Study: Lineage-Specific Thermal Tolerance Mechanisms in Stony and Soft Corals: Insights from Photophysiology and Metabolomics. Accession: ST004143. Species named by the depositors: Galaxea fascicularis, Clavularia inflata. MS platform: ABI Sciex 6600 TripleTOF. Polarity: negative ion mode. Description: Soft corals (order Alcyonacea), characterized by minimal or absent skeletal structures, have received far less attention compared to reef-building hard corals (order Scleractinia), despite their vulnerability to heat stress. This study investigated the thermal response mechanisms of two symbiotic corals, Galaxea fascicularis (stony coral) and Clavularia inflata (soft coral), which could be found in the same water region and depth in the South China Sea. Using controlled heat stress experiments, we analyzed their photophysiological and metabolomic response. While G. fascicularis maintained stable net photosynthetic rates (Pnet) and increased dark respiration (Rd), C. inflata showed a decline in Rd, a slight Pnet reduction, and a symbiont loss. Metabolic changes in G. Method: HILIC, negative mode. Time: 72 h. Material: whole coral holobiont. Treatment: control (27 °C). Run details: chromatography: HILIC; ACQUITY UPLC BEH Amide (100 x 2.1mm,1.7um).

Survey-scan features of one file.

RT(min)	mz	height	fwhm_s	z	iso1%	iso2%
1.37	177.066	3.3e3	20	-	-	-
1.37	210.075	2.9e3	3	-	-	-
1.38	341.085	4.2e4	29	-	-	-
1.38	331.190	1.5e4	9	1	22	-
1.38	151.040	1.3e4	13	-	-	-
1.39	813.545	3.0e4	7	1	47	27
1.39	786.525	2.3e4	7	1	48	54
1.39	343.086	9.0e3	29	-	-	-
1.39	1050.566	8.6e3	31	1	61	-
1.39	903.547	6.8e3	25	-	-	-
1.39	863.480	6.0e3	16	1	51	-
1.39	900.560	5.0e3	6	-	-	-
1.39	419.124	4.6e3	17	-	-	-
1.39	738.543	4.3e3	6	-	-	-
1.39	708.507	3.1e3	6	-	-	-
1.39	113.058	2.8e3	5	-	-	-
1.39	237.050	2.5e3	6	-	-	-
1.40	383.205	1.9e4	7	1	20	-
1.40	272.128	1.3e4	8	-	-	-
1.40	810.570	9.5e3	7	1	64	-
1.40	349.088	7.5e3	18	-	-	-
1.40	350.205	4.4e3	24	-	-	-
1.40	397.184	4.0e3	7	-	-	-
1.40	438.145	3.3e3	13	-	-	-
1.40	796.552	3.2e3	6	-	-	-
1.40	533.140	3.1e3	3	-	-	-
1.40	623.167	3.0e3	6	-	-	-
1.40	441.112	2.9e3	11	-	-	-
1.41	405.127	1.8e4	32	-	-	-
1.41	279.078	1.4e4	31	-	-	-
1.41	1076.583	1.3e4	30	-	-	-
1.41	255.044	6.5e3	9	-	-	-
1.41	1073.564	6.3e3	26	-	-	-
1.41	563.319	5.6e3	9	-	-	-
1.41	372.099	5.0e3	7	-	-	-
1.41	449.279	3.0e3	6	-	-	-
1.41	223.096	2.8e3	7	-	-	-
1.43	854.559	3.7e4	7	1	52	29
1.43	111.020	3.5e4	9	-	-	-
1.43	237.112	9.3e3	11	-	-	-
1.43	283.153	8.3e3	5	-	-	-
1.43	419.129	4.5e3	3	-	-	-
1.43	686.238	4.1e3	9	-	-	-
1.43	244.028	3.7e3	31	-	-	-
1.43	418.084	3.1e3	9	-	-	-
1.43	219.101	3.0e3	3	-	-	-
1.43	428.113	2.7e3	11	-	-	-
1.44	404.118	3.2e4	15	-	-	-
1.44	736.532	2.1e4	7	1	44	-
1.44	799.528	9.7e3	8	1	49	-
1.44	309.205	9.3e3	15	-	-	-
1.44	772.510	8.9e3	7	1	68	61
1.44	866.561	6.6e3	8	1	59	-
1.44	402.145	4.1e3	7	-	-	-
1.44	329.174	3.4e3	9	-	-	-
1.44	509.187	3.3e3	15	-	-	-
1.45	681.345	1.6e4	9	1	38	-
1.45	322.069	1.0e4	12	-	-	-
1.45	623.336	8.4e3	7	-	-	-
1.45	395.240	7.5e3	29	-	-	-
1.45	497.172	7.2e3	13	-	-	-
1.45	1077.588	7.1e3	21	-	-	-
1.45	375.215	6.7e3	16	-	-	-
1.45	725.207	6.0e3	29	1	47	-
1.45	205.034	4.8e3	17	-	-	-
1.45	324.066	4.5e3	9	-	-	-
1.45	183.102	3.1e3	5	-	-	-
1.45	1047.548	3.0e3	11	-	-	-
1.46	1075.579	2.3e4	29	-	-	-
1.46	1049.563	1.3e4	30	-	-	-
1.46	233.041	9.4e3	39	-	-	-
1.46	342.087	5.2e3	25	-	-	-
1.46	581.201	4.4e3	11	-	-	-
1.46	395.168	4.3e3	14	-	-	-
1.46	599.298	4.0e3	5	-	-	-
1.46	600.299	3.6e3	5	-	-	-
1.46	840.544	3.3e3	3	-	-	-
1.46	626.315	3.3e3	5	-	-	-
1.47	607.329	1.4e4	8	1	38	-
1.47	655.329	1.3e4	9	1	31	-
1.47	603.297	8.8e3	9	-	-	-
1.47	539.147	6.2e3	13	-	-	-
1.47	643.327	4.1e3	12	-	-	-
1.47	246.060	3.4e3	7	-	-	-
1.48	307.190	3.7e4	15	1	20	-
1.48	254.033	2.8e4	24	-	-	-
1.48	609.345	2.6e4	8	1	38	-
1.48	531.352	1.1e4	12	-	-	-
1.48	377.233	5.8e3	15	-	-	-
1.48	336.037	3.5e3	7	-	-	-
1.48	352.219	3.2e3	15	-	-	-
1.49	232.045	2.4e4	15	-	-	-
1.49	142.014	2.0e4	15	-	-	-
1.49	633.343	8.5e3	8	-	-	-
1.49	390.101	7.6e3	6	-	-	-
1.49	605.313	7.0e3	8	-	-	-
1.49	597.326	6.8e3	9	-	-	-
1.49	173.008	5.4e3	19	-	-	-
1.49	358.111	4.8e3	5	-	-	-
1.49	197.059	4.1e3	6	-	-	-
1.49	389.087	3.9e3	3	-	-	-
1.49	295.040	3.2e3	7	-	-	-
1.49	228.050	3.0e3	13	-	-	-
1.50	641.314	5.0e3	18	-	-	-
1.50	253.029	4.5e3	11	-	-	-
1.50	276.083	4.2e3	9	-	-	-
1.50	145.036	3.8e3	7	-	-	-
1.50	171.027	3.3e3	3	-	-	-
1.50	546.170	3.0e3	4	-	-	-
1.50	589.146	2.9e3	3	-	-	-
1.52	710.519	2.6e4	10	1	41	-
1.52	529.336	9.1e3	11	-	-	-
1.52	437.119	6.7e3	20	-	-	-
1.52	551.283	4.9e3	6	-	-	-
1.52	517.335	4.6e3	11	-	-	-
1.52	854.619	4.1e3	3	-	-	-
1.52	381.261	3.0e3	9	-	-	-
1.53	573.319	3.2e4	7	-	-	-
1.53	527.292	1.2e4	8	1	25	-
1.53	573.274	9.0e3	12	-	-	-
1.53	576.293	8.2e3	9	-	-	-
1.53	575.336	7.0e3	4	-	-	-
1.53	515.317	6.9e3	6	-	-	-
1.53	227.071	3.2e3	33	-	-	-
1.53	389.094	3.0e3	6	-	-	-
1.54	248.059	4.2e4	24	-	-	-
1.54	551.339	3.0e4	7	-	-	-
1.54	549.266	2.7e4	10	-	-	-
1.54	513.299	2.6e4	7	1	21	-
1.54	595.328	1.9e4	5	1	33	-
1.54	425.117	1.3e4	15	1	25	-
1.54	512.131	1.2e4	22	-	-	-
1.54	250.071	9.4e3	36	-	-	-
1.54	253.216	2.9e3	9	-	-	-
1.55	300.070	2.9e4	16	1	19	-
1.55	491.318	2.7e4	8	1	30	-
1.55	554.310	8.4e3	7	-	-	-
1.55	558.290	7.3e3	8	-	-	-
1.55	420.138	6.9e3	26	-	-	-
1.55	488.117	5.1e3	21	-	-	-
1.55	124.003	3.3e3	23	-	-	-
1.55	209.058	2.7e3	4	-	-	-
1.56	574.283	4.4e4	9	1	34	-
1.56	198.040	2.7e4	20	-	-	-
1.56	549.321	1.9e4	7	1	40	-
1.56	535.301	1.7e4	18	-	-	-
1.56	593.312	1.5e4	7	1	28	-
1.56	692.385	1.3e4	13	1	39	-
1.56	151.998	1.0e4	18	-	-	-
1.56	902.427	8.2e3	8	-	-	-
1.56	231.105	7.6e3	30	-	-	-
1.56	909.418	7.5e3	8	-	-	-
1.56	588.297	5.9e3	10	-	-	-
1.56	610.318	5.5e3	3	-	-	-
1.56	1036.552	5.4e3	27	1	68	-
1.56	553.333	5.1e3	3	-	-	-
1.56	1059.547	5.1e3	17	-	-	-
1.56	183.041	5.0e3	26	-	-	-
1.56	141.055	4.5e3	9	-	-	-
1.56	1007.653	3.6e3	4	-	-	-
1.56	681.389	3.5e3	4	-	-	-
1.56	210.076	3.2e3	9	-	-	-
1.56	143.107	3.0e3	16	-	-	-
1.56	577.242	2.4e3	3	-	-	-
1.57	383.278	2.4e4	6	1	29	-
1.57	275.200	2.1e4	7	1	19	-
1.57	253.092	1.8e4	9	-	-	-
1.57	1061.563	1.6e4	26	-	-	-
1.57	368.115	1.1e4	53	-	-	-
1.57	911.433	1.0e4	7	1	47	-
1.57	550.272	9.4e3	9	-	-	-
1.57	122.975	8.7e3	53	-	-	-
1.57	591.298	8.7e3	6	-	-	-
1.57	347.256	8.1e3	5	-	-	-
1.57	708.504	7.6e3	10	1	48	-
1.57	273.185	6.8e3	7	-	-	-
1.57	562.125	6.2e3	23	-	-	-
1.57	171.102	5.6e3	13	-	-	-
1.57	526.282	5.4e3	10	-	-	-
1.57	623.162	5.3e3	28	-	-	-
1.57	790.371	4.8e3	7	-	-	-
1.57	171.138	4.7e3	90	-	-	-
1.57	608.304	4.5e3	5	-	-	-
1.57	378.000	3.4e3	7	-	-	-
1.57	311.139	3.3e3	4	-	-	-
1.57	929.450	3.2e3	4	-	-	-
1.57	441.111	2.8e3	14	-	-	-
1.58	489.305	4.1e4	12	1	29	-
1.58	523.254	1.3e4	9	-	-	-
1.58	487.287	1.2e4	8	-	-	-
1.58	419.163	9.5e3	24	-	-	-
1.58	603.247	9.2e3	9	1	50	-
1.58	484.118	9.2e3	22	-	-	-
1.58	267.097	9.0e3	20	-	-	-
1.58	667.344	8.8e3	11	-	-	-
1.58	694.489	7.8e3	9	1	40	-
1.58	559.300	6.8e3	19	-	-	-
1.58	1021.554	6.0e3	27	-	-	-
1.58	501.722	5.2e3	10	-	-	-
1.58	741.513	4.7e3	4	-	-	-
1.58	481.253	4.2e3	13	-	-	-
1.58	317.210	4.1e3	9	-	-	-
1.58	513.134	3.9e3	15	-	-	-
1.58	712.510	3.9e3	3	-	-	-
1.58	415.123	2.9e3	7	-	-	-
1.58	296.042	2.4e3	9	-	-	-
1.59	243.017	1.2e4	17	-	-	-
1.59	891.579	6.3e3	12	-	-	-
1.59	737.413	5.7e3	19	-	-	-
1.59	525.131	4.4e3	11	-	-	-
1.59	639.312	4.1e3	7	-	-	-
1.59	368.214	3.3e3	7	-	-	-
1.60	589.282	1.5e4	9	1	38	-
1.60	521.250	8.7e3	10	-	-	-
1.60	483.158	7.1e3	10	-	-	-
1.60	498.025	5.8e3	11	-	-	-
1.60	468.141	5.4e3	34	-	-	-
1.60	437.113	4.3e3	5	-	-	-
1.60	903.432	4.1e3	5	-	-	-
1.62	545.291	3.3e4	5	1	23	-
1.62	269.076	2.2e4	46	1	15	-
1.62	230.067	1.9e4	53	-	-	-
1.62	1035.548	8.9e3	27	-	-	-
1.62	474.294	6.1e3	7	-	-	-
1.62	250.143	5.8e3	111	-	-	-
1.62	632.190	4.7e3	14	-	-	-
1.62	255.060	4.3e3	15	-	-	-
1.62	363.054	4.1e3	24	-	-	-
1.62	883.456	3.6e3	4	-	-	-
1.62	208.019	2.5e3	4	-	-	-
1.63	485.272	2.6e4	8	1	27	-
1.63	539.298	1.5e4	7	-	-	-
1.63	463.289	1.4e4	7	-	-	-
1.63	523.307	1.2e4	8	-	-	-
1.63	567.307	8.8e3	7	-	-	-
1.63	387.128	8.1e3	37	-	-	-
1.63	142.050	7.6e3	26	-	-	-
1.63	483.264	5.2e3	15	-	-	-
1.63	397.874	4.7e3	17	-	-	-
1.63	570.187	4.2e3	6	-	-	-
1.63	281.247	2.7e3	11	-	-	-
1.64	467.139	1.8e4	32	-	-	-
1.64	287.087	1.4e4	35	-	-	-
1.64	353.096	1.0e4	35	-	-	-
1.64	157.123	9.7e3	96	-	-	-
1.64	1062.566	9.2e3	26	1	50	-
1.64	797.210	4.2e3	7	-	-	-
1.64	892.588	3.8e3	11	-	-	-
1.64	227.200	3.6e3	13	-	-	-
1.64	772.212	3.5e3	4	-	-	-
1.64	414.097	3.1e3	5	-	-	-
1.64	199.170	3.0e3	13	-	-	-
1.65	273.054	2.6e4	15	-	-	-
1.65	874.399	8.1e3	6	1	43	-
1.65	398.100	6.7e3	17	-	-	-
1.65	356.115	4.7e3	19	-	-	-
1.65	428.110	4.5e3	7	-	-	-
1.65	260.076	3.6e3	12	-	-	-
1.65	543.278	3.5e3	6	-	-	-
1.66	538.311	2.9e4	10	1	44	-
1.66	201.149	2.7e4	5	-	-	-
1.66	257.059	1.3e4	27	-	-	-
1.66	1019.572	6.6e3	18	-	-	-
1.66	402.146	5.6e3	13	-	-	-
1.66	393.229	5.3e3	17	-	-	-
1.66	375.110	4.5e3	32	-	-	-
1.66	969.530	4.5e3	6	-	-	-
1.66	224.091	4.0e3	5	-	-	-
1.66	907.542	3.8e3	7	-	-	-
1.66	132.012	2.9e3	4	-	-	-
1.67	448.280	3.6e4	7	1	26	-
1.67	748.525	2.7e4	16	1	47	-
1.67	241.082	2.0e4	10	-	-	-
1.67	283.262	1.9e4	61	1	19	-
1.67	478.301	1.1e4	10	-	-	-
1.67	394.224	1.1e4	23	-	-	-
1.67	560.268	9.6e3	5	-	-	-
1.67	575.212	9.6e3	9	-	-	-
1.67	863.552	9.1e3	9	1	81	-
1.67	408.137	8.3e3	24	-	-	-
1.67	216.050	6.9e3	51	-	-	-
1.67	473.782	6.8e3	7	-	-	-
1.67	345.091	6.4e3	10	-	-	-
1.67	210.040	6.3e3	34	-	-	-
1.67	601.284	6.2e3	9	-	-	-
1.67	857.600	5.8e3	10	-	-	-
1.67	199.059	5.5e3	22	-	-	-
1.67	699.355	4.9e3	16	-	-	-
1.67	295.153	4.6e3	4	-	-	-
1.67	939.591	4.3e3	4	-	-	-
1.67	237.084	4.2e3	11	-	-	-
1.67	277.142	3.5e3	7	-	-	-
1.67	793.537	3.0e3	3	-	-	-
1.68	383.205	1.5e4	6	-	-	-
1.68	994.534	1.0e4	33	1	79	38
1.68	576.239	8.8e3	16	-	-	-
1.68	378.193	7.4e3	16	-	-	-
1.68	496.153	6.3e3	42	-	-	-
1.68	499.150	5.8e3	76	-	-	-
1.68	481.144	4.0e3	11	-	-	-
1.68	251.101	3.6e3	14	-	-	-
1.68	181.052	3.1e3	7	-	-	-
1.68	736.526	3.1e3	7	-	-	-
1.68	121.029	3.1e3	6	-	-	-
1.70	340.149	1.0e4	13	-	-	-
1.70	223.029	4.8e3	84	-	-	-
1.70	607.179	2.5e3	5	-	-	-
1.71	664.355	3.1e4	5	1	36	-
1.71	474.259	4.1e3	22	-	-	-
1.72	587.163	1.4e4	22	-	-	-
1.72	267.121	3.6e3	7	-	-	-
1.72	556.174	2.9e3	6	-	-	-
1.73	446.121	3.2e4	7	1	23	11
1.73	498.135	3.1e4	18	-	-	-
1.73	931.538	2.5e4	27	-	-	-
1.73	993.534	1.1e4	27	-	-	-
1.73	306.084	1.1e4	11	-	-	-
1.73	537.304	1.0e4	9	-	-	-
1.73	597.324	7.0e3	8	-	-	-
1.73	202.071	6.8e3	27	-	-	-
1.73	967.514	4.9e3	51	-	-	-
1.73	246.061	4.5e3	24	-	-	-
1.73	1015.560	4.4e3	22	-	-	-
1.73	930.602	4.1e3	7	-	-	-
1.73	469.142	3.8e3	8	-	-	-
1.73	422.178	3.6e3	9	-	-	-
1.73	713.502	3.3e3	5	-	-	-
1.73	497.151	3.1e3	11	-	-	-
1.74	405.146	3.8e4	9	-	-	-
1.74	403.130	1.7e4	7	-	-	-
1.74	214.071	9.5e3	8	-	-	-
1.74	228.033	9.5e3	14	-	-	-
1.74	955.538	8.8e3	28	1	68	-
1.74	187.097	6.2e3	3	-	-	-
1.74	929.522	4.3e3	25	-	-	-
1.74	934.559	3.4e3	7	-	-	-
1.74	397.123	2.7e3	3	-	-	-
1.75	265.109	2.6e4	5	1	23	-
1.75	277.106	2.1e4	6	-	-	-
1.75	552.327	2.1e4	7	1	29	-
1.75	585.210	1.9e4	10	1	49	-
1.75	720.493	1.2e4	11	1	49	-
1.76	351.216	4.2e4	9	1	19	-
1.76	911.573	2.6e4	10	1	56	-
1.76	540.278	2.1e4	7	1	36	-
1.76	939.599	1.5e4	11	-	-	-
1.76	379.113	1.3e4	8	-	-	-
1.76	419.128	1.2e4	12	-	-	-
1.76	350.108	9.9e3	9	-	-	-
1.76	595.184	8.9e3	5	-	-	-
1.76	187.024	8.8e3	40	-	-	-
1.76	1019.579	6.6e3	22	-	-	-
1.76	352.099	5.3e3	9	-	-	-
1.76	394.125	5.1e3	5	-	-	-
1.76	499.120	4.2e3	6	-	-	-
1.76	692.386	3.8e3	13	-	-	-
1.76	435.118	3.7e3	6	-	-	-
1.76	307.089	3.3e3	5	-	-	-
1.77	183.067	2.3e4	5	-	-	-
1.77	958.557	2.1e4	29	-	-	-
1.77	522.270	2.0e4	11	-	-	-
1.77	151.040	1.7e4	5	-	-	-
1.77	345.116	1.3e4	4	-	-	-
1.77	933.550	8.7e3	28	-	-	-
1.77	941.616	5.8e3	11	-	-	-
1.77	550.314	5.4e3	9	-	-	-
1.77	547.347	5.1e3	3	-	-	-
1.77	303.086	5.0e3	8	-	-	-
1.77	214.030	5.0e3	24	-	-	-
1.77	563.285	4.8e3	3	-	-	-
1.77	114.019	4.4e3	13	-	-	-
1.77	125.024	4.1e3	31	-	-	-
1.77	177.039	4.1e3	27	-	-	-
1.77	197.060	3.9e3	19	-	-	-
1.77	289.068	3.6e3	9	-	-	-
1.77	893.609	3.6e3	3	-	-	-
1.77	204.085	2.9e3	8	-	-	-
1.79	315.195	1.6e4	3	-	-	-
1.79	523.260	1.3e4	11	-	-	-
1.79	354.117	1.2e4	11	-	-	-
1.79	824.655	1.1e4	6	1	45	-
1.79	565.211	1.1e4	13	-	-	-
1.79	477.142	6.1e3	17	-	-	-
1.79	928.664	4.8e3	5	-	-	-
1.79	637.178	4.2e3	14	-	-	-
1.79	100.004	3.4e3	13	-	-	-
1.79	579.191	3.3e3	11	-	-	-
1.80	323.096	4.0e4	9	1	17	-
1.80	870.660	3.1e4	7	1	84	-
1.80	305.086	2.7e4	10	-	-	-
1.80	170.996	2.6e4	20	-	-	-
1.80	207.050	1.6e4	10	-	-	-
1.80	337.235	9.8e3	4	-	-	-
1.80	357.147	7.4e3	11	-	-	-
1.80	755.419	6.6e3	9	-	-	-
1.80	539.275	6.1e3	5	-	-	-
1.80	358.114	4.7e3	8	-	-	-
1.81	873.637	4.1e4	7	1	48	11
1.81	337.070	3.4e4	13	-	-	-
1.81	912.629	2.9e4	5	1	34	-
